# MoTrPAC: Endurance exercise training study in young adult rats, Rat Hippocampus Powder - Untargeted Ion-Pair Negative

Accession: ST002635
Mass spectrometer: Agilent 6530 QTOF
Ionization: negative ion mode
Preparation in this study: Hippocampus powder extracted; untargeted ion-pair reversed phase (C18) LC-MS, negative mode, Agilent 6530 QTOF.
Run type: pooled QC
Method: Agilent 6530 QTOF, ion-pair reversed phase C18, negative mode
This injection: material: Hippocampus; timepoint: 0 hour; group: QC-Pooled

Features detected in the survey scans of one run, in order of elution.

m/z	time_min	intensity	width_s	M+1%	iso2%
79.209	8.52	2.6e3	4	-	-
60.063	8.52	2.5e3	6	-	-
889.132	8.52	2.4e3	9	58	-
89.836	8.52	2.3e3	5	-	-
89.744	8.52	2.3e3	5	-	-
707.136	8.52	2.3e3	10	-	-
61.009	8.52	2.1e3	7	-	-
100.809	8.52	1.9e3	5	-	-
61.537	8.52	1.8e3	7	-	-
102.174	8.52	1.8e3	5	-	-
81.811	8.52	1.7e3	6	-	-
102.237	8.52	1.7e3	6	-	-
79.384	8.52	1.6e3	4	-	-
60.905	8.52	1.3e3	7	-	-
60.746	8.52	1.2e3	4	-	-
75.092	8.52	1.1e3	4	-	-
125.407	8.52	1.1e3	5	-	-
361.075	8.52	1.0e3	11	-	-
61.697	8.54	3.5e3	6	-	-
59.879	8.54	3.4e3	5	-	-
61.116	8.54	3.0e3	6	-	-
60.010	8.54	3.0e3	6	-	-
59.909	8.54	3.0e3	6	-	-
61.168	8.54	3.0e3	7	-	-
60.038	8.54	2.8e3	7	-	-
78.960	8.54	2.5e3	7	-	-
61.617	8.54	2.3e3	7	-	-
80.625	8.54	2.3e3	7	-	-
61.856	8.54	2.3e3	8	-	-
80.565	8.54	2.3e3	7	-	-
100.677	8.54	2.2e3	6	-	-
61.776	8.54	2.1e3	7	-	-
461.997	8.54	2.1e3	13	-	-
80.686	8.54	2.1e3	6	-	-
61.221	8.54	2.0e3	10	-	-
127.432	8.54	1.7e3	6	-	-
125.870	8.54	1.6e3	4	-	-
79.150	8.54	1.5e3	6	-	-
90.765	8.54	1.4e3	5	-	-
125.727	8.54	1.4e3	5	-	-
81.872	8.54	1.3e3	8	-	-
443.985	8.54	1.3e3	11	-	-
93.957	8.54	1.2e3	6	-	-
124.457	8.54	1.2e3	4	-	-
809.060	8.54	1.2e3	11	-	-
61.657	8.54	1.1e3	5	-	-
90.860	8.54	1.1e3	4	-	-
107.577	8.54	1.1e3	5	-	-
61.907	8.54	1.0e3	7	-	-
63.454	8.55	3.4e3	9	-	-
61.062	8.55	2.8e3	8	-	-
80.506	8.55	2.6e3	6	-	-
62.173	8.55	2.2e3	7	-	-
793.044	8.55	2.1e3	10	-	-
89.649	8.55	2.0e3	6	-	-
63.293	8.55	1.9e3	9	-	-
63.375	8.55	1.8e3	10	-	-
80.446	8.55	1.8e3	5	-	-
63.615	8.55	1.7e3	8	-	-
62.385	8.55	1.6e3	5	-	-
62.492	8.55	1.5e3	5	-	-
103.545	8.55	1.5e3	5	-	-
466.014	8.55	1.5e3	19	-	-
63.403	8.55	1.4e3	8	-	-
445.031	8.55	1.4e3	8	-	-
128.929	8.55	1.3e3	8	-	-
83.125	8.55	1.2e3	6	-	-
62.015	8.55	1.2e3	8	-	-
151.317	8.55	1.1e3	6	-	-
76.130	8.55	1.0e3	4	-	-
128.713	8.55	1.0e3	7	-	-
1070.150	8.57	3.9e3	11	-	-
888.633	8.57	3.8e3	9	-	-
1160.139	8.57	3.1e3	13	49	-
885.624	8.57	2.5e3	10	-	-
1098.100	8.57	2.1e3	13	43	-
62.227	8.57	2.1e3	8	-	-
81.931	8.57	1.7e3	5	-	-
65.232	8.57	1.7e3	8	-	-
52.855	8.57	1.6e3	8	-	-
67.034	8.57	1.4e3	9	-	-
103.611	8.57	1.3e3	6	-	-
793.084	8.57	1.3e3	6	-	-
65.070	8.57	1.2e3	9	-	-
1140.104	8.57	1.2e3	11	-	-
63.345	8.57	1.2e3	7	-	-
105.056	8.57	1.1e3	6	-	-
1084.646	8.59	2.8e3	10	-	-
1182.121	8.59	2.6e3	9	-	-
749.039	8.59	1.9e3	10	-	-
732.080	8.59	1.7e3	12	-	-
1077.182	8.59	1.5e3	11	-	-
64.583	8.59	1.4e3	9	-	-
514.041	8.59	1.2e3	9	-	-
66.867	8.59	1.1e3	9	-	-
718.107	8.59	1.1e3	13	-	-
52.927	8.59	9.7e2	9	-	-
446.993	8.60	2.8e3	5	-	-
738.086	8.60	2.7e3	11	-	-
899.624	8.60	2.6e3	11	-	-
453.015	8.60	1.8e3	9	-	-
1092.130	8.60	1.6e3	11	87	-
753.060	8.60	1.3e3	16	-	-
507.021	8.60	1.2e3	15	-	-
926.333	8.60	1.1e3	14	-	-
450.041	8.62	4.3e3	15	32	-
606.086	8.62	4.1e3	8	21	-
1106.126	8.62	3.3e3	8	38	-
526.028	8.62	3.3e3	16	-	-
794.060	8.62	2.6e3	14	50	-
797.103	8.62	2.4e3	14	-	-
819.086	8.62	2.2e3	11	43	-
907.609	8.62	1.6e3	11	-	-
586.048	8.62	1.3e3	13	-	-
884.285	8.62	1.0e3	14	-	-
532.045	8.64	4.1e3	10	-	-
513.037	8.64	3.6e3	12	-	-
1185.093	8.64	2.9e3	6	44	-
1163.106	8.64	2.9e3	8	59	-
535.020	8.64	2.4e3	10	-	-
835.058	8.64	1.8e3	13	-	-
915.109	8.64	1.6e3	5	-	-
529.004	8.64	1.6e3	15	-	-
1122.105	8.64	1.5e3	8	-	-
537.993	8.64	1.3e3	11	-	-
815.028	8.64	1.2e3	12	-	-
1191.105	8.64	1.2e3	5	-	-
568.046	8.64	1.1e3	5	-	-
885.056	8.65	3.6e3	10	-	-
516.012	8.65	3.1e3	10	-	-
816.048	8.65	2.7e3	11	47	-
1011.310	8.65	2.2e3	10	59	-
608.029	8.65	1.8e3	8	-	-
920.034	8.65	1.5e3	8	-	-
879.041	8.65	1.4e3	6	-	-
970.034	8.65	1.3e3	13	46	-
690.034	8.65	1.0e3	11	-	-
617.021	8.67	1.5e3	11	-	-
822.060	8.67	1.5e3	9	-	-
614.046	8.67	1.3e3	11	-	-
901.029	8.67	1.2e3	10	-	-
611.004	8.67	1.0e3	9	-	-
557.281	8.68	2.1e3	8	-	-
600.989	8.68	1.1e3	11	-	-
986.004	8.68	1.0e3	13	-	-
463.013	8.73	9.8e2	17	-	-
506.154	8.77	1.7e3	6	-	-
130.945	8.77	1.5e3	15	-	-
517.287	8.78	3.1e3	6	26	-
59.015	8.78	1.7e3	7	-	-
422.997	8.93	9.8e2	4	-	-
601.308	8.95	3.5e3	6	28	-
675.108	8.95	1.7e3	5	-	-
1002.171	8.97	3.7e3	4	-	-
740.085	8.97	1.7e3	5	-	-
413.022	8.97	9.6e2	4	-	-
506.157	8.98	4.0e3	5	39	-
962.183	8.98	3.5e3	4	40	-
677.092	8.98	2.5e3	5	-	-
306.078	8.98	2.3e3	9	-	-
671.080	8.98	2.1e3	5	-	-
996.173	8.98	1.5e3	5	-	-
844.359	9.00	2.5e3	10	-	-
731.104	9.00	1.8e3	4	-	-
753.082	9.00	1.4e3	6	-	-
802.310	9.00	1.0e3	8	-	-
652.172	9.03	1.5e3	6	-	-
1091.253	9.03	1.1e3	12	84	-
845.362	9.05	1.7e3	9	-	-
1090.751	9.05	1.7e3	8	53	-
917.217	9.05	1.6e3	6	83	-
261.074	9.07	3.0e3	8	-	-
667.064	9.07	2.6e3	11	30	58
275.089	9.07	2.0e3	8	-	-
739.029	9.07	1.1e3	8	-	-
561.313	9.08	2.9e3	6	38	-
657.109	9.08	2.2e3	13	-	-
773.197	9.08	2.1e3	7	45	32
661.128	9.08	1.5e3	6	-	-
948.174	9.08	1.1e3	11	-	-
247.058	9.10	2.2e3	7	-	-
974.208	9.10	2.0e3	12	-	-
939.201	9.10	1.6e3	10	-	-
881.192	9.10	1.4e3	7	-	-
1166.277	9.10	1.3e3	6	-	-
733.052	9.10	1.2e3	13	-	-
762.068	9.12	9.6e2	5	-	-
485.102	9.13	1.9e3	6	-	-
1007.239	9.13	1.6e3	8	-	-
397.037	9.15	1.3e3	8	-	-
279.010	9.15	1.2e3	6	-	-
1097.255	9.15	1.1e3	4	-	-
1038.023	9.17	3.7e3	7	32	-
117.020	9.17	3.1e3	8	-	-
1148.220	9.17	1.7e3	5	-	-
206.031	9.17	1.0e3	6	-	-
866.141	9.18	4.1e3	8	-	-
860.130	9.18	1.3e3	8	-	-
882.111	9.20	1.4e3	7	-	-
564.063	9.20	1.3e3	9	-	-
1093.146	9.20	1.1e3	7	-	-
1077.177	9.22	3.9e3	7	38	-
304.063	9.22	2.7e3	6	-	-
210.028	9.22	2.5e3	6	-	-
1099.156	9.22	1.8e3	7	54	-
1121.135	9.22	1.5e3	9	-	-
958.138	9.22	1.0e3	5	-	-
979.164	9.22	9.9e2	5	-	-
1076.152	9.23	4.3e3	4	-	-
887.098	9.23	3.7e3	5	-	-
421.064	9.23	3.6e3	6	-	-
645.335	9.23	3.2e3	8	39	-
676.064	9.23	3.1e3	6	-	-
1098.136	9.23	3.0e3	5	-	-
1054.170	9.23	2.6e3	5	-	-
1120.118	9.23	2.1e3	4	-	-
501.031	9.23	1.8e3	4	-	-
629.136	9.23	1.6e3	8	35	-
1114.106	9.23	1.3e3	4	-	-
236.024	9.25	3.5e3	6	-	-
909.080	9.25	2.2e3	5	-	-
768.126	9.25	2.1e3	6	-	-
761.039	9.25	1.6e3	6	-	-
648.308	9.25	1.4e3	6	36	-
78.960	9.25	1.2e3	6	-	-
903.070	9.25	1.1e3	5	-	-
790.112	9.25	9.8e2	7	-	-
1035.213	9.27	4.6e3	6	34	15
557.092	9.27	2.3e3	9	-	-
931.132	9.27	2.0e3	5	-	-
443.046	9.27	1.6e3	6	-	-
862.130	9.27	1.6e3	6	-	-
890.120	9.27	1.1e3	3	-	-
1102.163	9.27	1.0e3	5	-	-
1048.122	9.28	4.5e3	4	-	-
868.139	9.28	3.3e3	5	30	-
1070.104	9.28	2.5e3	4	-	-
1026.141	9.28	1.8e3	5	-	-
953.118	9.28	1.6e3	8	-	-
720.101	9.28	1.5e3	5	-	-
717.124	9.28	1.3e3	4	-	-
783.094	9.28	1.1e3	7	-	-
859.070	9.30	4.8e3	4	24	29
689.049	9.30	3.3e3	5	-	-
1031.086	9.30	1.1e3	5	-	-
1009.099	9.30	1.1e3	6	-	-
960.199	9.30	1.1e3	9	-	-
714.086	9.30	1.1e3	4	-	-
605.338	9.32	4.2e3	5	-	-
672.007	9.32	3.8e3	4	-	-
820.046	9.32	3.6e3	5	36	-
669.032	9.32	3.0e3	4	-	-
711.031	9.32	2.3e3	4	-	-
1197.052	9.32	2.1e3	7	42	-
951.128	9.32	1.3e3	5	-	-
322.046	9.32	1.2e3	7	-	-
665.984	9.32	1.1e3	6	-	-
1169.055	9.33	1.2e3	3	-	-
685.005	9.33	1.1e3	9	-	-
1165.246	9.33	1.0e3	5	-	-
1175.067	9.35	4.2e3	6	36	21
1177.199	9.35	2.3e3	9	56	-
1054.018	9.35	1.8e3	4	-	-
912.113	9.35	1.2e3	12	-	-
603.005	9.35	1.1e3	9	-	-
981.087	9.37	3.6e3	11	34	-
1003.072	9.37	1.0e3	4	-	-
801.100	9.38	4.6e3	7	42	-
643.117	9.38	2.7e3	8	33	-
778.048	9.38	2.0e3	9	37	30
823.082	9.38	1.8e3	9	-	-
810.171	9.38	1.3e3	5	-	-
800.036	9.38	1.2e3	8	-	-
589.036	9.38	1.1e3	9	-	-
837.043	9.40	1.0e3	7	-	-
819.074	9.42	3.3e3	8	36	-
346.056	9.42	3.0e3	12	-	-
994.117	9.42	2.1e3	9	57	-
1016.097	9.42	1.8e3	10	39	-
975.114	9.42	1.3e3	7	-	-
644.029	9.42	1.1e3	8	-	-
662.103	9.42	1.1e3	9	-	-
726.034	9.42	1.0e3	8	-	-
580.056	9.43	2.1e3	11	34	28
841.060	9.43	1.9e3	10	48	-
1036.318	9.43	1.2e3	6	41	-
540.054	9.43	1.1e3	6	-	-
1022.112	9.45	4.7e3	12	47	-
953.137	9.45	1.7e3	9	61	-
890.136	9.45	1.6e3	5	31	-
259.023	9.45	1.2e3	5	-	-
543.085	9.45	1.1e3	6	-	-
405.010	9.45	1.0e3	11	-	-
742.114	9.47	2.4e3	8	24	-
931.158	9.47	1.8e3	7	44	-
373.076	9.47	1.7e3	14	-	-
302.100	9.48	3.4e3	7	18	-
521.106	9.48	2.9e3	13	-	-
782.140	9.48	2.2e3	9	43	-
1095.043	9.50	3.0e3	14	34	-
499.128	9.50	2.2e3	5	-	-
505.064	9.50	1.2e3	7	-	-
976.118	9.50	1.2e3	13	45	66
546.107	9.50	1.1e3	12	-	-
799.070	9.50	1.0e3	8	-	-
387.044	9.52	2.4e3	13	26	-
937.149	9.52	1.4e3	6	47	-
1038.082	9.52	1.3e3	14	70	72
543.087	9.52	1.1e3	12	-	-
966.063	9.52	9.8e2	5	-	-
415.035	9.53	4.1e3	7	-	-
686.123	9.53	3.4e3	7	39	-
1000.110	9.53	3.2e3	7	39	22
1004.116	9.53	3.1e3	6	41	-
612.064	9.53	2.0e3	7	-	-
998.099	9.53	1.6e3	5	-	-
688.059	9.53	1.4e3	10	-	-
1044.095	9.53	1.4e3	11	-	-
907.074	9.53	1.3e3	7	34	-
710.041	9.53	1.2e3	5	-	-
1026.100	9.53	1.2e3	5	47	-
759.116	9.53	1.2e3	10	40	-
1126.085	9.53	1.2e3	7	-	-
435.118	9.53	1.2e3	5	-	-
88.041	9.53	1.1e3	6	-	-
602.040	9.53	1.0e3	5	-	-
1028.107	9.55	3.5e3	5	41	-
708.105	9.55	1.2e3	8	-	-
649.366	9.57	2.8e3	7	-	-
653.078	9.57	1.8e3	5	-	-
610.059	9.57	1.1e3	8	-	-
273.966	9.57	9.9e2	5	-	-
456.049	9.58	2.5e3	6	-	-
130.052	9.58	1.4e3	10	-	-
675.060	9.58	1.3e3	5	-	-
974.107	9.60	2.3e3	4	-	-
1169.129	9.60	2.0e3	6	49	-
1147.145	9.60	1.9e3	6	-	-
996.089	9.60	1.6e3	6	-	-
1193.118	9.60	1.3e3	7	-	-
777.077	9.62	4.5e3	6	29	-
905.132	9.62	1.2e3	7	-	-
1191.107	9.62	1.2e3	6	-	-
799.057	9.62	1.0e3	5	-	-
733.386	9.63	4.4e3	7	44	14
1183.081	9.63	2.8e3	5	38	-
497.101	9.63	2.5e3	7	38	-
1177.067	9.63	1.7e3	8	-	-
878.049	9.63	1.6e3	6	-	-
662.047	9.63	1.4e3	6	-	-
1155.086	9.63	1.4e3	4	60	-
927.109	9.63	1.2e3	4	71	-
961.084	9.63	1.2e3	8	-	-
576.071	9.63	1.0e3	6	-	-
900.032	9.63	9.8e2	5	-	-
525.020	9.65	4.6e3	6	17	-
207.015	9.65	3.9e3	7	-	-
687.050	9.65	3.6e3	8	-	-
834.088	9.65	3.4e3	6	-	-
810.050	9.65	3.2e3	6	42	-
736.361	9.65	3.2e3	6	50	-
856.071	9.65	2.7e3	6	38	-
1084.091	9.65	2.3e3	6	44	-
665.024	9.65	2.1e3	8	-	-
682.128	9.65	1.6e3	15	32	-
832.034	9.65	1.5e3	5	-	-
1106.074	9.65	1.4e3	7	65	-
917.124	9.65	1.2e3	7	-	-
275.018	9.65	1.2e3	4	-	-
982.019	9.65	1.1e3	12	-	-
1040.045	9.65	1.1e3	9	-	-
547.002	9.65	1.1e3	6	-	-
879.063	9.65	1.0e3	5	-	-
382.101	9.67	3.3e3	6	24	-
135.031	9.67	2.5e3	7	-	-
718.040	9.67	2.3e3	6	-	-
1108.092	9.67	1.9e3	7	-	-
939.106	9.67	1.3e3	7	-	-
709.032	9.67	1.3e3	9	-	-
906.128	9.67	1.2e3	6	-	-
985.054	9.67	1.0e3	8	-	-
1045.052	9.68	3.6e3	6	42	20
672.022	9.68	1.7e3	8	-	-
526.998	9.68	1.5e3	7	-	-
1130.076	9.68	1.4e3	5	-	-
968.043	9.68	1.3e3	7	-	-
740.022	9.68	1.3e3	5	-	-
1067.034	9.68	1.2e3	7	-	-
1152.053	9.68	1.0e3	6	-	-
990.028	9.68	1.0e3	4	-	-
907.024	9.70	4.2e3	6	35	14
962.067	9.70	3.7e3	4	46	-
846.021	9.70	3.6e3	7	32	-
929.006	9.70	2.0e3	5	-	-
463.999	9.70	2.0e3	6	-	-
801.075	9.70	1.1e3	8	-	-
487.973	9.70	9.9e2	3	-	-
160.044	9.70	9.8e2	5	-	-
693.391	9.72	4.0e3	6	35	-
868.002	9.72	3.6e3	5	-	-
